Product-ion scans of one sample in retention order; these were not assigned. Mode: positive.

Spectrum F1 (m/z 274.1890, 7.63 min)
126.048:27
139.057:24
145.021:53
148.064:23
161.070:93
163.032:65
181.044:30
182.073:10
183.085:88
189.050:43
205.047:10
207.061:100
225.073:14
233.077:52
251.089:70
252.175:9
259.098:9
274.190:97

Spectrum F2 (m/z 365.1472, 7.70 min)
105.035:7
116.991:5
142.944:8
158.999:5
177.011:9
227.064:5
243.108:5
303.198:5
365.147:100

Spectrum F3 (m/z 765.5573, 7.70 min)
355.294:1
763.535:1
765.557:100

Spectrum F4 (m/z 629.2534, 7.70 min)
89.063:4
133.090:8
177.117:5
189.022:2
261.118:25
262.121:4
287.099:3
337.115:2
409.138:28
410.141:5
507.215:10
508.218:4
545.421:3
546.423:8
611.494:3
627.422:3
627.460:3
629.255:100

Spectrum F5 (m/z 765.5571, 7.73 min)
133.090:1
355.292:1
762.541:1
763.542:1
765.558:100

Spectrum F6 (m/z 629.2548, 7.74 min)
89.062:7
133.090:12
177.117:6
189.021:3
221.145:2
261.118:30
262.122:4
287.097:4
409.139:30
410.141:6
415.265:3
507.215:12
508.218:5
546.420:4
611.492:3
626.420:2
627.431:3
629.255:100

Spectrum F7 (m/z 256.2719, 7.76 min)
88.078:11
102.095:13
116.112:5
163.034:6
230.936:4
234.944:4
256.272:100

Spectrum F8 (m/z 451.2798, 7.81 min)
89.062:4
109.105:2
133.092:3
163.117:2
205.166:13
215.147:2
229.166:7
233.162:12
239.157:3
247.176:3
369.309:5
395.216:7
435.336:5
436.342:2
448.323:4
449.265:2
449.331:4
451.281:100

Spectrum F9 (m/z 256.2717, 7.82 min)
88.080:4
102.095:11
163.034:5
167.025:4
189.048:4
209.060:5
234.944:4
252.958:6
256.271:100

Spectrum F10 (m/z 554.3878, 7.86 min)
117.093:1
133.091:2
251.086:1
327.213:1
389.260:1
441.334:1
447.311:1
473.325:1
504.344:2
504.839:1
505.349:1
551.383:2
551.885:1
552.302:1
552.380:2
554.390:100

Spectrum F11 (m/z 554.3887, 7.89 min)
85.104:1
117.093:1
133.089:1
177.117:1
327.212:1
331.215:1
447.306:1
473.327:1
504.342:2
504.844:1
505.352:1
551.389:4
551.878:1
552.371:1
554.388:100

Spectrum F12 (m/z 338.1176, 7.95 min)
81.072:21
98.979:72
158.998:36
175.118:23
177.013:36
224.137:26
311.203:40
329.208:25
338.115:100

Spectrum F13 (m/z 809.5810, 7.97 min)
89.062:1
133.089:1
337.116:2
338.120:1
365.143:1
383.329:1
449.308:1
479.279:1
493.347:1
495.270:3
496.282:1
805.571:1
806.571:2
807.542:2
807.587:2
809.582:100

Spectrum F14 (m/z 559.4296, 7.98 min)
133.090:1
147.121:1
247.178:2
261.152:2
321.254:1
411.375:3
412.377:2
489.273:1
501.395:2
517.345:1
519.269:1
556.407:7
556.873:1
557.363:8
557.417:9
557.865:2
559.429:100

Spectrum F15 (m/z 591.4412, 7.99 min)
81.073:1
393.359:1
411.374:96
412.377:29
413.381:4
429.383:3
589.445:100
591.447:7

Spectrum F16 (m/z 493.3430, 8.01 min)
89.061:2
133.088:2
283.186:2
307.121:2
363.180:4
383.139:5
413.336:5
429.355:2
439.206:22
440.177:2
440.217:4
441.229:2
449.316:22
450.318:14
451.326:5
491.259:2
491.348:28
493.344:100

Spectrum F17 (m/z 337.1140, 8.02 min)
93.072:5
98.979:28
159.002:8
177.010:6
337.114:100

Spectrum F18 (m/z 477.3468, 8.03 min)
89.064:1
109.106:2
121.107:1
133.090:2
251.053:32
252.059:4
307.118:31
308.123:6
309.125:2
363.183:28
364.186:7
365.187:2
395.341:2
419.239:2
474.341:4
475.331:8
477.347:100

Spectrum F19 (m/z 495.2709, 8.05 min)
89.062:12
133.090:12
177.117:6
283.183:3
363.180:3
365.205:9
366.208:6
383.144:8
385.158:10
413.339:4
439.209:36
440.211:7
441.224:33
442.223:7
449.353:3
492.356:5
493.344:100
495.271:97

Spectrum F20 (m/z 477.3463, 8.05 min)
89.063:2
133.089:1
147.121:1
175.019:2
251.055:19
252.056:1
307.118:20
308.118:2
343.231:2
363.182:18
364.186:5
419.244:2
420.249:1
447.312:1
474.335:2
475.270:1
475.349:6
477.348:100

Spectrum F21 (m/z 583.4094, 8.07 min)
85.104:1
89.062:7
113.135:1
117.093:1
133.090:10
177.117:4
197.231:1
285.292:1
395.213:1
501.388:1
558.031:1
559.351:2
567.461:2
580.402:2
580.895:1
581.311:1
581.405:2
583.410:100

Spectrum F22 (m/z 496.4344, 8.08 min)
89.062:14
133.089:11
269.143:9
283.184:10
329.092:8
339.234:5
365.203:30
366.199:8
385.159:41
386.163:6
393.201:7
411.337:5
429.347:6
439.205:13
441.222:100
442.227:18
493.345:32
494.349:22

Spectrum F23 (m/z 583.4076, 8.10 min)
89.061:1
117.095:1
133.089:1
177.117:1
501.397:1
519.276:1
580.405:1
580.904:1
581.305:1
581.403:2
583.409:100

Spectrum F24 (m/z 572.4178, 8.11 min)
117.094:25
175.137:32
233.177:9
255.164:9
261.136:15
331.217:18
337.116:9
371.252:20
389.263:26
393.355:10
447.303:26
487.342:12
501.387:9
505.337:15
563.392:21
569.412:100
569.880:17
570.410:51

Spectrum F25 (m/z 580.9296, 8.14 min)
99.085:4
117.094:14
157.107:5
175.138:12
233.180:6
313.206:6
331.218:4
389.260:10
447.303:5
501.386:4
505.344:7
563.395:5
577.299:5
577.390:73
577.890:100
578.391:54
578.895:18
579.392:16

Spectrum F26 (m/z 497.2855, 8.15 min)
89.063:3
97.104:2
133.094:2
177.116:2
179.148:2
269.144:3
277.227:2
295.238:2
329.092:2
385.158:12
386.163:3
441.150:2
441.221:36
442.225:9
494.361:5
495.268:5
495.370:13
497.286:100

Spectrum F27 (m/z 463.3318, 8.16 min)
107.084:1
121.105:2
135.120:2
143.093:1
175.150:1
293.146:2
334.183:2
383.326:3
421.319:2
460.321:1
460.367:5
461.230:2
461.335:62
463.330:100

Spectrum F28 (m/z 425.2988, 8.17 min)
121.104:2
133.102:3
159.120:2
180.993:3
240.927:3
409.366:3
423.297:5
425.298:100

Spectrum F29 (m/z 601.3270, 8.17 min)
177.033:2
179.073:12
259.041:14
315.105:34
316.109:4
443.193:3
445.207:2
471.188:10
472.190:2
499.256:10
500.260:3
501.271:5
527.251:15
528.255:4
545.262:16
546.266:5
599.461:5
601.326:100

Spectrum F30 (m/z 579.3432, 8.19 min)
152.999:5
162.983:7
180.994:44
199.006:6
216.995:8
219.011:8
235.006:28
237.058:10
244.991:18
263.002:100
264.005:11
291.070:3
293.122:3
319.066:13
375.129:5
393.141:5
449.205:6
577.391:4

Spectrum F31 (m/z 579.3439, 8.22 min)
152.999:7
162.983:7
180.995:49
199.005:6
216.995:8
219.011:9
235.006:30
237.058:10
244.991:20
263.002:100
264.006:9
281.011:3
291.070:4
293.122:3
319.066:14
375.128:6
393.141:6
449.205:7

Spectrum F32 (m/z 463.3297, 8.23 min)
81.072:3
153.021:3
199.028:6
200.033:7
247.138:3
384.324:3
460.326:3
461.334:38
463.330:100

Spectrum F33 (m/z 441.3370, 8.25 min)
95.086:12
107.088:16
109.102:15
133.103:12
139.002:12
149.137:17
199.154:12
285.191:15
311.301:74
353.294:16
423.336:100
424.340:23
438.312:14
439.277:12
439.331:40
439.375:16

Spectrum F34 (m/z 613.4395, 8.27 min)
107.089:1
137.136:1
269.143:2
315.104:1
317.179:6
337.112:1
431.120:1
485.378:1
505.197:1
561.257:1
583.403:1
590.379:1
609.921:3
610.311:1
610.373:1
610.424:6
611.432:7
613.439:100

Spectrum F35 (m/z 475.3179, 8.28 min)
147.122:13
149.063:13
151.009:12
169.017:16
197.013:13
251.054:65
307.116:89
308.121:25
347.268:9
363.181:100
364.187:33
367.144:13
413.349:10
423.210:75
472.378:89
473.332:25
473.379:38

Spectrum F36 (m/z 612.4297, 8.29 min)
117.095:1
179.073:1
259.039:1
269.142:1
315.105:2
317.181:4
389.180:1
389.259:1
431.118:1
543.249:1
561.261:1
609.357:3
609.422:7
609.855:2
609.921:4
610.370:1
610.437:2
612.430:100

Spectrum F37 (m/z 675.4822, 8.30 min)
149.136:1
284.270:1
337.113:3
365.144:3
672.483:4
672.954:1
673.499:10
673.923:1
675.482:100

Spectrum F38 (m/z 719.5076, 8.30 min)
337.111:1
393.217:1
715.511:1
716.366:1
716.480:19
716.981:14
717.065:1
717.526:16
717.979:2
719.508:100

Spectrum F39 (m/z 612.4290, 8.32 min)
117.094:1
175.137:1
179.073:1
180.994:1
209.062:1
259.037:1
269.142:1
283.270:1
315.106:1
317.179:2
561.253:1
609.354:2
609.426:4
609.866:1
609.919:2
610.346:1
610.431:1
612.429:100

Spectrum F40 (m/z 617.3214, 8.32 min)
167.072:6
179.072:9
259.040:13
269.143:24
275.037:8
315.104:30
317.180:8
331.101:10
389.181:11
477.999:8
540.019:24
543.246:6
558.031:8
561.256:15
613.934:15
614.443:29
615.449:19
617.322:100

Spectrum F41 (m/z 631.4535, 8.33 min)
195.104:1
269.144:1
319.232:1
333.175:1
335.228:1
375.209:1
589.372:1
627.942:1
628.362:1
628.461:2
629.341:1
629.472:9
629.911:1
631.454:100

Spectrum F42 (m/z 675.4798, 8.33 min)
283.270:1
284.283:1
337.116:2
349.177:1
359.241:1
365.103:1
365.147:4
672.455:13
672.951:11
673.348:1
673.494:13
673.946:1
675.481:100

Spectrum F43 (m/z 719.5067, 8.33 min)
283.274:1
284.272:1
291.208:1
337.116:1
393.223:1
715.508:1
716.483:21
716.870:1
716.980:16
717.521:15
717.980:3
719.510:100

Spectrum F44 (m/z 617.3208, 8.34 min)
167.072:6
179.072:13
259.040:17
269.143:26
275.035:7
315.104:29
331.101:7
333.116:6
389.180:16
477.999:6
540.018:14
543.246:8
558.032:7
561.255:12
613.934:14
614.445:17
615.449:12
617.322:100

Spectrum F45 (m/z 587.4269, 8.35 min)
125.027:1
143.038:3
171.032:1
189.045:1
227.097:1
233.096:1
245.108:1
295.160:1
323.153:1
379.216:4
397.231:4
398.231:1
477.204:1
533.263:3
534.268:1
584.434:1
585.447:9
587.426:100

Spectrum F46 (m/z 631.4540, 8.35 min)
133.092:1
283.269:1
331.164:1
335.228:1
589.361:1
627.936:1
628.428:7
628.924:4
629.471:11
629.922:1
631.453:100

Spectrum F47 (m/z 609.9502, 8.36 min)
117.093:75
175.137:39
180.997:19
186.130:20
209.063:41
215.132:28
233.177:32
265.127:27
283.271:71
389.259:23
447.302:18
505.349:28
563.393:26
606.417:28
606.907:23
607.316:21
607.425:100
608.420:60

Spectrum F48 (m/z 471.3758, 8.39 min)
95.087:2
109.106:2
123.117:2
251.055:4
307.115:3
337.103:2
363.183:3
455.369:2
469.276:2
469.343:5
471.377:100

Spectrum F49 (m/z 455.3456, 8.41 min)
107.091:1
123.123:1
137.136:1
142.942:1
173.139:1
185.139:1
189.170:1
191.183:1
339.332:1
407.343:1
413.326:1
434.325:1
435.335:2
437.354:3
438.353:1
452.334:8
453.345:8
455.346:100

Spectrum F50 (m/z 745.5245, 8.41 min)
309.285:1
310.290:1
742.466:1
742.523:1
743.392:1
743.435:1
743.507:3
745.525:100

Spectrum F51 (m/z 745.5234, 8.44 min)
309.285:1
310.291:1
742.489:1
742.534:1
743.488:2
745.524:100

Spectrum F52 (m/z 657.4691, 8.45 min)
654.386:1
654.461:1
655.375:1
655.470:1
657.470:100

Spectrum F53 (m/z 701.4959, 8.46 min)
310.291:1
698.506:1
699.484:1
701.497:100

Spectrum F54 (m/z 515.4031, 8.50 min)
325.206:3
402.850:2
475.328:3
477.342:5
495.368:3
512.325:4
512.411:2
513.379:13
515.402:100

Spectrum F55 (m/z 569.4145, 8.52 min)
158.966:1
226.956:1
322.875:1
460.824:1
499.283:1
566.414:1
566.886:1
567.269:1
567.385:3
567.878:1
569.415:100

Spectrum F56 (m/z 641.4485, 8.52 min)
117.093:1
305.165:3
325.206:1
638.435:1
638.931:1
639.452:3
641.450:100

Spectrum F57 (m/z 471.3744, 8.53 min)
251.053:3
307.115:4
429.284:3
431.303:5
469.370:22
471.375:100

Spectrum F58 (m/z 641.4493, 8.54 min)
117.093:1
305.162:2
325.205:1
337.112:1
447.306:1
638.370:1
638.435:1
638.933:1
639.438:2
641.450:100

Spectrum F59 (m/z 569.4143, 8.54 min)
226.955:1
499.272:1
566.419:1
567.335:1
567.382:2
569.415:100

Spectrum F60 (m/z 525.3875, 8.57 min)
211.101:1
217.165:1
313.282:1
405.323:1
455.257:1
463.321:1
522.363:2
523.370:17
523.878:1
525.388:100

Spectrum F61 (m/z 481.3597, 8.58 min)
478.346:3
478.408:2
479.318:2
479.357:4
481.361:100

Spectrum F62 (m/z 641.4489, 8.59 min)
117.094:1
175.136:1
305.164:1
638.446:1
639.446:1
641.450:100

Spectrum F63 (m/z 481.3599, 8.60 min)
95.088:4
240.925:2
398.342:3
478.352:5
478.416:3
479.309:5
479.356:12
479.422:3
481.360:100

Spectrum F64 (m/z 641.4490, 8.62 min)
117.095:1
305.162:2
505.344:1
638.438:1
639.457:1
641.449:100

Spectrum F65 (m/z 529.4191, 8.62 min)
151.077:1
195.070:1
251.060:3
362.198:2
485.373:1
491.324:1
526.394:3
527.342:4
527.385:4
529.419:100

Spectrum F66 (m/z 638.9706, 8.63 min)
115.080:24
117.092:37
157.125:18
175.137:40
305.165:36
331.215:25
337.114:18
389.259:29
447.301:29
505.341:23
563.385:25
621.433:26
635.448:38
635.497:68
636.427:30
636.494:31
637.370:31
637.430:100

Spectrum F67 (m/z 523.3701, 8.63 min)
441.365:100
442.299:5
442.371:27
443.371:5
483.363:5
485.370:8
520.277:6
520.380:5
521.350:26
521.389:23
523.372:59

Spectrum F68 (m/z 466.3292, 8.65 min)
137.134:3
199.151:3
447.332:4
463.328:11
464.332:6
466.333:100

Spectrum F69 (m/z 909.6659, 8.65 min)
593.346:1
905.642:1
906.592:1
906.643:1
907.498:1
907.647:9
909.668:100

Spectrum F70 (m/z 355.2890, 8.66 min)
145.104:5
355.289:100

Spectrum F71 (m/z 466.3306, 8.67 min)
107.088:3
123.045:3
123.122:3
233.231:3
353.271:5
447.329:6
463.328:11
464.339:4
466.330:100

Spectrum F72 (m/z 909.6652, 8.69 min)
593.343:1
905.587:1
905.633:1
906.618:1
906.649:1
907.647:9
909.667:100

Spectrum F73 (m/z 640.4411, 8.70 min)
115.077:2
305.164:3
317.178:1
325.207:2
337.112:1
339.256:1
390.858:2
430.856:1
505.348:1
590.393:1
590.904:1
637.359:1
637.430:3
637.513:3
637.916:1
638.421:2
638.920:2
640.441:100

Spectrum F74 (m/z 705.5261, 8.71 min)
89.061:1
133.088:1
226.958:2
365.142:3
499.277:1
540.472:1
542.452:1
543.456:1
649.330:1
651.347:1
670.475:3
670.967:2
701.522:1
702.485:3
702.529:5
703.501:9
703.980:2
705.527:100

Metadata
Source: Homo sapiens
Mass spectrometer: impact
Material: feces
Method: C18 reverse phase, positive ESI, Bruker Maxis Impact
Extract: methanol-water (1:1)
Clinical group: healthy
Dataset: SEED Grants - - Fecal
Accession: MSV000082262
